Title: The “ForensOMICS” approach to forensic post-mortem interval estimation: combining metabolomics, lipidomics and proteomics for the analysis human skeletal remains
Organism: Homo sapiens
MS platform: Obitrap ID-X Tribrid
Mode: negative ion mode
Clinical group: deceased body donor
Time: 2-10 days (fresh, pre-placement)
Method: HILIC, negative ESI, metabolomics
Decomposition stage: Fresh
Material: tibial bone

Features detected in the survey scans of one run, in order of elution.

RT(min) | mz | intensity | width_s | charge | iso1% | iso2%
9.68 | 491.315 | 2.8e4 | 26 | - | - | -
9.69 | 998.675 | 5.2e4 | 8 | - | - | -
9.69 | 759.610 | 3.6e4 | 12 | - | - | -
9.69 | 792.576 | 3.5e4 | 3 | - | - | -
9.69 | 957.645 | 3.0e4 | 21 | - | - | -
9.70 | 1005.793 | 5.3e4 | 18 | - | - | -
9.70 | 729.543 | 5.1e4 | 3 | 1 | 44 | -
9.70 | 839.620 | 4.4e4 | 5 | 1 | 43 | -
9.70 | 1020.757 | 3.3e4 | 6 | - | - | -
9.70 | 739.534 | 2.8e4 | 6 | - | - | -
9.71 | 674.607 | 8.1e4 | 5 | 1 | 55 | -
9.71 | 377.299 | 3.3e4 | 28 | - | - | -
9.73 | 677.625 | 2.9e4 | 2 | - | - | -
9.74 | 830.535 | 4.6e4 | 8 | - | - | -
9.74 | 972.711 | 3.2e4 | 13 | - | - | -
9.75 | 929.697 | 1.4e5 | 10 | 1 | 70 | -
9.75 | 648.591 | 1.2e5 | 5 | 1 | 32 | -
9.75 | 728.638 | 9.1e4 | 5 | 1 | 58 | -
9.75 | 693.537 | 9.0e4 | 77 | 1 | 33 | -
9.75 | 869.630 | 6.6e4 | 12 | - | - | -
9.75 | 718.610 | 5.3e4 | 4 | - | - | -
9.75 | 714.415 | 5.2e4 | 6 | - | - | -
9.75 | 657.520 | 3.9e4 | 4 | 1 | 67 | -
9.75 | 939.626 | 3.5e4 | 15 | - | - | -
9.75 | 638.563 | 3.2e4 | 4 | - | - | -
9.75 | 683.504 | 3.1e4 | 24 | 1 | 62 | -
9.76 | 681.505 | 9.0e4 | 9 | - | - | -
9.76 | 822.610 | 6.6e4 | 7 | - | - | -
9.76 | 895.579 | 4.0e4 | 5 | - | - | -
9.76 | 711.557 | 3.8e4 | 5 | - | - | -
9.76 | 867.588 | 3.2e4 | 29 | - | - | -
9.76 | 1060.826 | 3.1e4 | 23 | - | - | -
9.76 | 752.409 | 3.0e4 | 8 | - | - | -
9.77 | 439.281 | 6.9e4 | 10 | - | - | -
9.77 | 370.242 | 4.1e4 | 9 | - | - | -
9.77 | 936.754 | 2.8e4 | 14 | - | - | -
9.78 | 483.326 | 9.8e4 | 9 | - | - | -
9.78 | 482.331 | 7.2e4 | 10 | - | - | -
9.79 | 744.625 | 6.8e4 | 5 | 1 | 62 | 47
9.79 | 430.858 | 3.4e4 | 12 | - | - | -
9.79 | 509.350 | 3.2e4 | 11 | - | - | -
9.79 | 1006.797 | 3.2e4 | 26 | - | - | -
9.79 | 642.835 | 2.8e4 | 10 | - | - | -
9.79 | 754.654 | 1.3e5 | 5 | 1 | 47 | -
9.79 | 909.678 | 4.2e4 | 9 | 1 | 81 | -
9.79 | 1017.751 | 4.1e4 | 8 | 1 | 74 | -
9.79 | 668.608 | 3.3e4 | 2 | - | - | -
9.79 | 432.863 | 3.2e4 | 13 | - | - | -
9.79 | 991.733 | 2.9e4 | 10 | 1 | 94 | -
9.79 | 1029.791 | 2.8e4 | 9 | - | - | -
9.81 | 412.121 | 4.7e4 | 12 | - | - | -
9.81 | 772.374 | 3.6e4 | 26 | - | - | -
9.81 | 870.630 | 3.1e4 | 8 | - | - | -
9.81 | 980.674 | 3.0e4 | 9 | - | - | -
9.81 | 992.656 | 7.3e4 | 5 | 1 | 64 | -
9.81 | 724.643 | 6.1e4 | 5 | 1 | 57 | -
9.81 | 1027.775 | 4.0e4 | 36 | - | - | -
9.81 | 446.261 | 3.8e4 | 9 | - | - | -
9.81 | 1060.648 | 3.5e4 | 6 | - | - | -
9.81 | 914.643 | 3.0e4 | 3 | - | - | -
9.82 | 654.602 | 6.1e4 | 5 | - | - | -
9.83 | 790.599 | 5.9e4 | 5 | - | - | -
9.83 | 942.692 | 3.3e4 | 11 | - | - | -
9.84 | 690.602 | 8.1e4 | 6 | 1 | 53 | -
9.84 | 705.594 | 7.8e4 | 4 | 1 | 51 | 37
9.84 | 656.883 | 5.3e4 | 18 | - | - | -
9.84 | 744.580 | 4.3e4 | 5 | - | - | -
9.84 | 706.816 | 3.2e4 | 10 | - | - | -
9.84 | 1008.756 | 3.1e4 | 9 | - | - | -
9.84 | 1026.768 | 3.1e4 | 8 | - | - | -
9.84 | 1086.744 | 3.0e4 | 18 | - | - | -
9.85 | 804.599 | 7.3e4 | 5 | - | - | -
9.85 | 997.678 | 6.1e4 | 5 | - | - | -
9.85 | 979.720 | 6.0e4 | 14 | - | - | -
9.85 | 624.591 | 4.2e4 | 3 | - | - | -
9.86 | 818.562 | 7.5e4 | 5 | 1 | 70 | 37
9.86 | 736.642 | 5.8e4 | 5 | - | - | -
9.86 | 692.388 | 5.6e4 | 3 | - | - | -
9.86 | 800.642 | 5.6e4 | 5 | - | - | -
9.86 | 583.882 | 2.8e4 | 13 | - | - | -
9.87 | 697.799 | 1.0e5 | 2 | - | - | -
9.87 | 693.677 | 6.2e4 | 3 | - | - | -
9.87 | 688.485 | 5.0e4 | 2 | - | - | -
9.88 | 687.492 | 9.8e4 | 2 | - | - | -
9.88 | 940.793 | 4.6e4 | 6 | 1 | 83 | -
9.88 | 980.723 | 4.4e4 | 14 | - | - | -
9.88 | 729.642 | 3.8e4 | 6 | - | - | -
9.88 | 945.645 | 3.8e4 | 34 | - | - | -
9.89 | 1009.785 | 1.3e5 | 18 | 1 | 63 | -
9.89 | 671.495 | 4.8e4 | 5 | - | - | -
9.89 | 661.762 | 4.6e4 | 5 | - | - | -
9.89 | 786.840 | 4.0e4 | 18 | - | - | -
9.89 | 842.561 | 2.9e4 | 9 | - | - | -
9.89 | 532.863 | 2.8e4 | 15 | - | - | -
9.90 | 732.579 | 9.5e4 | 5 | - | - | -
9.90 | 724.559 | 8.4e4 | 5 | - | - | -
9.90 | 796.558 | 7.9e4 | 5 | - | - | -
9.90 | 832.665 | 7.2e4 | 4 | - | - | -
9.90 | 702.637 | 4.8e4 | 4 | - | - | -
9.90 | 697.615 | 4.5e4 | 4 | - | - | -
9.90 | 664.587 | 4.4e4 | 5 | - | - | -
9.91 | 802.578 | 1.3e5 | 6 | 1 | 59 | -
9.91 | 728.638 | 1.0e5 | 6 | - | - | -
9.91 | 778.586 | 7.2e4 | 5 | - | - | -
9.91 | 679.579 | 6.8e4 | 4 | 1 | 37 | -
9.91 | 708.604 | 6.7e4 | 9 | - | - | -
9.91 | 667.672 | 6.6e4 | 5 | - | - | -
9.91 | 646.853 | 5.1e4 | 7 | - | - | -
9.91 | 792.544 | 5.0e4 | 6 | 1 | 70 | 51
9.91 | 830.534 | 4.6e4 | 6 | - | - | -
9.91 | 777.588 | 3.9e4 | 11 | - | - | -
9.91 | 560.883 | 3.7e4 | 5 | - | - | -
9.91 | 774.804 | 2.9e4 | 4 | - | - | -
9.92 | 1036.806 | 1.2e5 | 17 | - | - | -
9.92 | 733.581 | 8.4e4 | 14 | - | - | -
9.92 | 700.521 | 8.3e4 | 5 | 1 | 33 | 92
9.92 | 774.625 | 3.0e4 | 4 | - | - | -
9.93 | 725.563 | 5.0e4 | 4 | - | - | -
9.95 | 1035.803 | 1.4e5 | 18 | - | - | -
9.95 | 941.691 | 6.3e4 | 5 | - | - | -
9.95 | 896.679 | 6.3e4 | 9 | 1 | 87 | -
9.95 | 1037.810 | 3.4e4 | 20 | - | - | -
9.96 | 698.627 | 7.9e4 | 11 | 1 | 40 | -
9.96 | 762.454 | 3.0e4 | 32 | - | - | -
9.99 | 895.676 | 1.0e5 | 8 | - | - | -
10.00 | 858.699 | 4.2e4 | 4 | - | - | -
10.00 | 531.370 | 2.9e4 | 33 | - | - | -
10.01 | 935.748 | 6.9e4 | 13 | - | - | -
10.01 | 1045.699 | 4.8e4 | 14 | 1 | 60 | 45
10.03 | 774.620 | 5.3e4 | 5 | 1 | 53 | -
10.04 | 723.623 | 7.8e4 | 5 | 1 | 50 | -
10.04 | 820.609 | 3.7e4 | 4 | 1 | 79 | -
10.04 | 421.278 | 3.0e4 | 22 | - | - | -
10.05 | 390.872 | 3.3e4 | 25 | - | - | -
10.05 | 1046.768 | 3.2e4 | 5 | 1 | 91 | -
10.05 | 1071.713 | 2.8e4 | 10 | - | - | -
10.06 | 809.618 | 5.7e4 | 7 | 1 | 32 | -
10.06 | 768.669 | 4.5e4 | 5 | 1 | 53 | -
10.06 | 712.627 | 4.2e4 | 3 | - | - | -
10.06 | 506.859 | 3.9e4 | 31 | - | - | -
10.06 | 972.711 | 3.2e4 | 8 | - | - | -
10.06 | 763.617 | 2.9e4 | 3 | - | - | -
10.07 | 974.726 | 1.1e5 | 10 | - | - | -
10.07 | 951.722 | 5.4e4 | 8 | - | - | -
10.07 | 477.341 | 2.8e4 | 78 | - | - | -
10.08 | 1008.754 | 5.7e4 | 12 | - | - | -
10.08 | 728.631 | 5.3e4 | 5 | - | - | -
10.09 | 738.659 | 1.4e5 | 5 | 1 | 52 | 13
10.09 | 751.407 | 3.3e4 | 31 | - | - | -
10.09 | 447.907 | 3.1e4 | 26 | - | - | -
10.11 | 1007.750 | 8.4e4 | 12 | - | - | -
10.11 | 736.604 | 4.7e4 | 5 | 1 | 39 | -
10.11 | 782.594 | 3.8e4 | 3 | 1 | 68 | -
10.11 | 908.699 | 3.3e4 | 10 | - | - | -
10.12 | 690.638 | 6.4e4 | 5 | 1 | 48 | -
10.12 | 555.476 | 3.4e4 | 4 | - | - | -
10.12 | 462.878 | 3.1e4 | 31 | - | - | -
10.12 | 377.242 | 2.9e4 | 4 | - | - | -
10.13 | 702.614 | 1.0e5 | 5 | 1 | 52 | 54
10.13 | 729.633 | 3.8e4 | 8 | 1 | 54 | -
10.13 | 951.732 | 3.7e4 | 4 | - | - | -
10.15 | 915.726 | 5.3e4 | 11 | 1 | 58 | -
10.16 | 941.740 | 8.0e4 | 11 | 1 | 66 | -
10.17 | 700.599 | 1.5e5 | 5 | 1 | 58 | -
10.17 | 945.736 | 6.9e4 | 9 | - | - | -
10.17 | 878.553 | 6.4e4 | 45 | - | - | -
10.17 | 719.565 | 6.4e4 | 70 | - | - | -
10.17 | 1005.735 | 4.0e4 | 3 | - | - | -
10.17 | 519.388 | 3.9e4 | 53 | - | - | -
10.17 | 574.847 | 3.4e4 | 18 | - | - | -
10.17 | 714.841 | 2.8e4 | 16 | - | - | -
10.18 | 956.721 | 1.2e5 | 23 | - | - | -
10.18 | 654.594 | 7.3e4 | 5 | 1 | 39 | -
10.18 | 742.654 | 7.2e4 | 5 | 1 | 58 | -
10.18 | 634.609 | 6.0e4 | 5 | - | - | -
10.18 | 746.595 | 5.2e4 | 5 | - | - | -
10.18 | 684.337 | 4.2e4 | 12 | - | - | -
10.18 | 945.691 | 3.1e4 | 24 | - | - | -
10.18 | 732.624 | 3.0e4 | 4 | - | - | -
10.19 | 719.628 | 1.0e5 | 5 | 1 | 50 | -
10.19 | 716.536 | 5.9e4 | 5 | - | - | -
10.19 | 810.575 | 5.7e4 | 4 | - | - | -
10.19 | 816.591 | 4.4e4 | 5 | - | - | -
10.19 | 747.597 | 4.0e4 | 7 | - | - | -
10.19 | 778.614 | 3.5e4 | 4 | - | - | -
10.20 | 714.537 | 5.3e4 | 5 | 1 | 46 | -
10.20 | 738.575 | 4.9e4 | 5 | - | - | -
10.20 | 489.284 | 3.8e4 | 19 | - | - | -
10.21 | 720.568 | 4.1e4 | 19 | - | - | -
10.22 | 997.682 | 3.1e4 | 3 | - | - | -
10.23 | 562.820 | 3.2e4 | 39 | - | - | -
10.23 | 710.363 | 2.9e4 | 36 | - | - | -
10.24 | 867.631 | 1.2e5 | 27 | - | - | -
10.24 | 508.347 | 6.9e4 | 32 | 1 | 44 | -
10.24 | 946.739 | 4.4e4 | 9 | - | - | -
10.25 | 776.811 | 3.6e4 | 27 | - | - | -
10.25 | 673.391 | 2.9e4 | 44 | - | - | -
10.25 | 536.197 | 2.9e4 | 30 | - | - | -
10.26 | 971.706 | 6.9e4 | 5 | - | - | -
10.26 | 920.597 | 6.8e4 | 25 | 1 | 57 | -
10.26 | 484.328 | 3.2e4 | 18 | - | - | -
10.26 | 855.557 | 3.1e4 | 13 | - | - | -
10.27 | 368.245 | 1.2e5 | 29 | - | - | -
10.27 | 868.633 | 9.3e4 | 22 | 1 | 75 | 42
10.27 | 640.836 | 7.2e4 | 17 | - | - | -
10.27 | 979.767 | 4.3e4 | 8 | 1 | 63 | -
10.27 | 1037.817 | 3.9e4 | 11 | 1 | 53 | -
10.27 | 879.552 | 3.7e4 | 9 | - | - | -
10.27 | 698.794 | 3.2e4 | 17 | - | - | -
10.27 | 441.278 | 3.1e4 | 27 | - | - | -
10.27 | 512.876 | 3.0e4 | 40 | - | - | -
10.28 | 394.261 | 6.6e4 | 29 | - | - | -
10.28 | 909.680 | 5.8e4 | 18 | 1 | 75 | 74
10.28 | 706.817 | 3.9e4 | 25 | - | - | -
10.28 | 500.848 | 3.5e4 | 21 | - | - | -
10.28 | 568.835 | 3.4e4 | 25 | - | - | -
10.28 | 636.822 | 3.0e4 | 19 | - | - | -
10.29 | 708.824 | 4.5e4 | 19 | - | - | -
10.29 | 827.583 | 4.3e4 | 18 | 1 | 55 | -
10.30 | 772.656 | 3.6e4 | 4 | - | - | -
10.31 | 782.685 | 6.6e4 | 5 | 1 | 52 | -
10.31 | 666.594 | 5.1e4 | 4 | 1 | 38 | -
10.31 | 377.299 | 3.2e4 | 29 | - | - | -
10.32 | 572.849 | 9.4e4 | 31 | - | - | -
10.32 | 883.598 | 4.3e4 | 29 | - | - | -
10.32 | 709.360 | 3.8e4 | 40 | - | - | -
10.32 | 937.761 | 3.5e4 | 14 | 1 | 50 | -
10.32 | 630.807 | 3.4e4 | 21 | - | - | -
10.33 | 897.692 | 6.5e4 | 8 | - | - | -
10.34 | 767.575 | 3.5e4 | 12 | - | - | -
10.35 | 1047.710 | 3.5e4 | 10 | 1 | 79 | -
10.35 | 1073.727 | 3.0e4 | 9 | 1 | 86 | -
10.36 | 498.913 | 2.9e4 | 41 | - | - | -
10.36 | 752.674 | 2.8e4 | 5 | 1 | 71 | -
10.37 | 976.742 | 1.3e5 | 12 | - | - | -
10.37 | 672.604 | 4.4e4 | 4 | 1 | 48 | -
10.37 | 898.695 | 4.0e4 | 8 | - | - | -
10.38 | 1017.708 | 2.8e4 | 4 | - | - | -
10.39 | 704.653 | 1.2e5 | 5 | 1 | 50 | -
10.39 | 1027.738 | 3.6e4 | 4 | - | - | -
10.39 | 965.740 | 4.2e4 | 18 | 1 | 98 | -
10.39 | 899.692 | 3.2e4 | 7 | 1 | 70 | -
10.40 | 973.720 | 8.1e4 | 15 | - | - | -
10.40 | 726.659 | 7.5e4 | 4 | 1 | 42 | -
10.40 | 737.639 | 3.9e4 | 6 | - | - | -
10.40 | 896.580 | 3.8e4 | 36 | - | - | -
10.40 | 824.542 | 3.7e4 | 78 | - | - | -
10.40 | 717.564 | 3.7e4 | 14 | - | - | -
10.40 | 758.461 | 2.9e4 | 25 | - | - | -
10.42 | 756.669 | 8.6e4 | 4 | 1 | 61 | -
10.42 | 847.667 | 7.3e4 | 3 | - | - | -
10.42 | 731.595 | 7.0e4 | 4 | 1 | 49 | -
10.42 | 798.507 | 6.3e4 | 21 | 1 | 55 | -
10.42 | 1044.698 | 5.1e4 | 24 | - | - | -
10.42 | 974.662 | 3.1e4 | 33 | - | - | -
10.42 | 964.782 | 2.8e4 | 3 | - | - | -
10.43 | 912.602 | 1.2e5 | 106 | 1 | 81 | -
10.43 | 792.609 | 9.5e4 | 11 | 1 | 41 | -
10.43 | 692.617 | 8.8e4 | 4 | 1 | 50 | -
10.43 | 957.646 | 4.6e4 | 9 | - | - | -
10.43 | 895.579 | 4.6e4 | 24 | - | - | -
10.43 | 802.657 | 3.6e4 | 4 | - | - | -
10.44 | 707.610 | 8.7e4 | 4 | 1 | 42 | -
10.44 | 860.698 | 6.5e4 | 5 | - | - | -
10.44 | 356.922 | 2.9e4 | 42 | - | - | -
10.44 | 1087.748 | 2.8e4 | 9 | - | - | -
10.45 | 752.591 | 1.4e5 | 6 | 1 | 52 | 40
10.45 | 788.640 | 1.4e5 | 6 | 1 | 52 | -
10.45 | 699.838 | 1.3e5 | 3 | - | - | -
10.45 | 689.485 | 1.3e5 | 3 | - | - | -
10.45 | 690.477 | 6.7e4 | 3 | - | - | -
10.45 | 700.852 | 6.1e4 | 2 | - | - | -
10.45 | 942.808 | 5.8e4 | 3 | 1 | 61 | -
10.45 | 778.593 | 4.3e4 | 8 | - | - | -
10.45 | 812.617 | 4.1e4 | 5 | - | - | -
10.45 | 997.682 | 4.0e4 | 10 | 1 | 96 | -
10.45 | 738.657 | 3.8e4 | 5 | - | - | -
10.46 | 760.610 | 1.4e5 | 5 | 1 | 40 | -
10.46 | 728.554 | 8.5e4 | 6 | 1 | 54 | 93
10.46 | 746.597 | 3.3e4 | 5 | - | - | -
10.47 | 820.580 | 6.4e4 | 6 | 1 | 54 | -
10.47 | 759.613 | 4.8e4 | 20 | - | - | -
10.47 | 861.701 | 3.0e4 | 5 | - | - | -
10.47 | 502.856 | 2.9e4 | 11 | - | - | -
10.48 | 811.617 | 4.4e4 | 5 | - | - | -
10.48 | 739.664 | 3.2e4 | 4 | - | - | -
10.49 | 1021.824 | 4.5e4 | 11 | 1 | 62 | -
10.50 | 424.909 | 3.7e4 | 124 | - | - | -
10.50 | 842.559 | 2.8e4 | 8 | - | - | -
10.52 | 692.653 | 8.8e4 | 4 | 1 | 59 | -
10.52 | 917.741 | 7.4e4 | 9 | 1 | 65 | -
10.52 | 359.260 | 4.8e4 | 13 | - | - | -
10.52 | 637.321 | 2.8e4 | 36 | - | - | -
10.55 | 943.756 | 1.4e5 | 11 | 1 | 66 | 21
10.56 | 937.729 | 3.5e4 | 7 | - | - | -
10.58 | 986.769 | 1.4e5 | 27 | - | - | -
10.58 | 666.638 | 4.1e4 | 5 | 1 | 45 | -
10.59 | 947.751 | 5.6e4 | 10 | 1 | 72 | -
10.59 | 993.771 | 3.4e4 | 12 | - | - | -
10.60 | 766.690 | 5.6e4 | 5 | 1 | 65 | -
10.61 | 777.638 | 3.0e4 | 9 | - | - | -
10.62 | 838.614 | 8.8e4 | 134 | - | - | -
10.62 | 797.506 | 8.2e4 | 68 | - | - | -
10.63 | 968.759 | 5.1e4 | 23 | - | - | -
10.63 | 810.624 | 4.1e4 | 5 | 1 | 63 | -
10.63 | 947.705 | 3.4e4 | 10 | - | - | -
10.63 | 532.864 | 3.2e4 | 85 | - | - | -
10.64 | 713.639 | 7.3e4 | 5 | 1 | 38 | -
10.65 | 791.605 | 1.2e5 | 120 | - | - | -
10.65 | 823.539 | 6.6e4 | 30 | - | - | -
10.65 | 833.562 | 5.7e4 | 77 | 1 | 31 | -
10.65 | 764.637 | 4.4e4 | 5 | 1 | 58 | -
10.66 | 740.674 | 1.1e5 | 5 | 1 | 52 | -
10.66 | 967.756 | 7.5e4 | 28 | - | - | -
10.66 | 803.588 | 3.5e4 | 33 | - | - | -
10.66 | 730.645 | 3.3e4 | 7 | 1 | 53 | -
10.66 | 760.656 | 3.0e4 | 5 | - | - | -
10.68 | 770.685 | 6.9e4 | 5 | 1 | 52 | -
10.69 | 692.653 | 5.6e4 | 6 | 1 | 53 | -
10.69 | 738.659 | 4.0e4 | 5 | 1 | 41 | -
10.70 | 926.727 | 5.2e4 | 13 | - | - | -
10.72 | 725.638 | 8.4e4 | 5 | 1 | 48 | -
10.72 | 776.635 | 6.7e4 | 5 | - | - | -
10.73 | 560.883 | 3.5e4 | 49 | - | - | -
10.74 | 430.926 | 3.7e4 | 35 | - | - | -
10.75 | 1013.791 | 3.7e4 | 17 | - | - | -
10.76 | 500.849 | 5.0e4 | 81 | - | - | -
10.76 | 932.717 | 3.5e4 | 15 | - | - | -
10.77 | 927.724 | 4.5e4 | 12 | 1 | 56 | -
10.78 | 1011.782 | 1.0e5 | 15 | 1 | 72 | -
10.78 | 925.723 | 9.7e4 | 13 | - | - | -
10.80 | 936.752 | 1.1e5 | 18 | - | - | -
10.80 | 781.569 | 5.5e4 | 54 | - | - | -
10.80 | 757.544 | 3.3e4 | 42 | - | - | -
10.80 | 377.299 | 3.0e4 | 189 | - | - | -
10.81 | 978.758 | 9.7e4 | 15 | 1 | 74 | 41
10.81 | 919.596 | 9.4e4 | 49 | - | - | -
10.81 | 877.551 | 9.0e4 | 30 | - | - | -
10.81 | 1002.756 | 3.1e4 | 20 | 1 | 89 | -
10.82 | 977.755 | 8.5e4 | 46 | - | - | -
10.82 | 560.347 | 6.1e4 | 85 | - | - | -
10.82 | 662.823 | 2.9e4 | 78 | - | - | -
10.83 | 492.896 | 3.7e4 | 82 | - | - | -
10.84 | 598.852 | 2.9e4 | 82 | - | - | -
10.85 | 832.563 | 1.4e5 | 70 | - | - | -
10.85 | 920.598 | 7.3e4 | 51 | - | - | -
10.85 | 1001.752 | 3.8e4 | 20 | - | - | -
10.85 | 956.647 | 8.0e4 | 80 | - | - | -
10.85 | 818.721 | 7.1e4 | 5 | 1 | 50 | 24
10.85 | 867.588 | 4.1e4 | 66 | - | - | -
10.85 | 879.553 | 3.1e4 | 40 | - | - | -
10.87 | 440.284 | 3.5e4 | 13 | - | - | -
10.89 | 710.664 | 4.9e4 | 5 | 1 | 60 | -
10.90 | 754.689 | 6.0e4 | 5 | 1 | 53 | -
10.90 | 774.671 | 5.9e4 | 6 | 1 | 61 | 61
10.90 | 780.822 | 5.0e4 | 80 | - | - | -
10.91 | 784.700 | 9.5e4 | 6 | 1 | 69 | -
10.91 | 594.835 | 3.5e4 | 80 | - | - | -
10.91 | 834.707 | 3.4e4 | 5 | - | - | -
10.92 | 844.736 | 1.0e5 | 5 | 1 | 57 | 22
10.92 | 670.625 | 8.4e4 | 5 | 1 | 46 | 41
10.92 | 941.739 | 3.1e4 | 31 | 1 | 79 | -
10.92 | 835.709 | 2.9e4 | 8 | - | - | -
10.93 | 697.643 | 2.9e4 | 6 | 1 | 68 | -
10.95 | 706.669 | 6.4e4 | 7 | 1 | 68 | -
10.96 | 739.654 | 9.0e4 | 5 | 1 | 44 | -
10.96 | 790.651 | 5.3e4 | 4 | 1 | 39 | -
10.96 | 675.388 | 3.5e4 | 30 | 1 | 43 | -
10.96 | 1086.745 | 3.0e4 | 25 | - | - | -
10.96 | 908.639 | 3.0e4 | 50 | - | - | -
10.97 | 786.839 | 3.9e4 | 56 | - | - | -
10.97 | 995.785 | 3.9e4 | 10 | - | - | -
10.97 | 945.771 | 3.8e4 | 8 | 1 | 49 | -
10.98 | 937.750 | 4.8e4 | 24 | - | - | -
10.99 | 756.545 | 9.8e4 | 42 | - | - | -
11.00 | 731.595 | 7.3e4 | 5 | 1 | 68 | -
11.01 | 504.862 | 1.4e5 | 85 | - | - | -
11.01 | 718.853 | 7.0e4 | 79 | - | - | -
11.01 | 774.803 | 4.7e4 | 21 | - | - | -
11.01 | 458.860 | 3.8e4 | 108 | - | - | -
11.01 | 772.795 | 3.3e4 | 33 | - | - | -
11.02 | 969.770 | 5.6e4 | 10 | 1 | 71 | 34
11.02 | 464.876 | 4.1e4 | 57 | - | - | -
11.04 | 766.781 | 3.2e4 | 76 | - | - | -
11.08 | 694.669 | 6.0e4 | 4 | 1 | 46 | -
11.08 | 794.721 | 6.0e4 | 5 | 1 | 47 | -
11.09 | 520.908 | 1.2e5 | 134 | - | - | -
11.10 | 820.736 | 6.9e4 | 6 | 1 | 62 | -
11.10 | 784.692 | 4.2e4 | 6 | - | - | -
11.11 | 810.706 | 3.0e4 | 6 | 1 | 82 | -
11.12 | 578.866 | 7.2e4 | 81 | - | - | -
11.12 | 912.678 | 5.7e4 | 22 | - | - | -
11.12 | 698.794 | 4.2e4 | 73 | - | - | -
11.12 | 515.894 | 3.2e4 | 82 | - | - | -
11.12 | 762.454 | 2.8e4 | 53 | - | - | -
11.14 | 724.679 | 6.9e4 | 6 | 1 | 67 | -
11.14 | 914.602 | 4.7e4 | 9 | - | - | -
11.14 | 768.705 | 1.1e5 | 5 | 1 | 65 | -
11.14 | 650.865 | 1.1e5 | 84 | 1 | 18 | -
11.14 | 866.589 | 1.0e5 | 90 | - | - | -
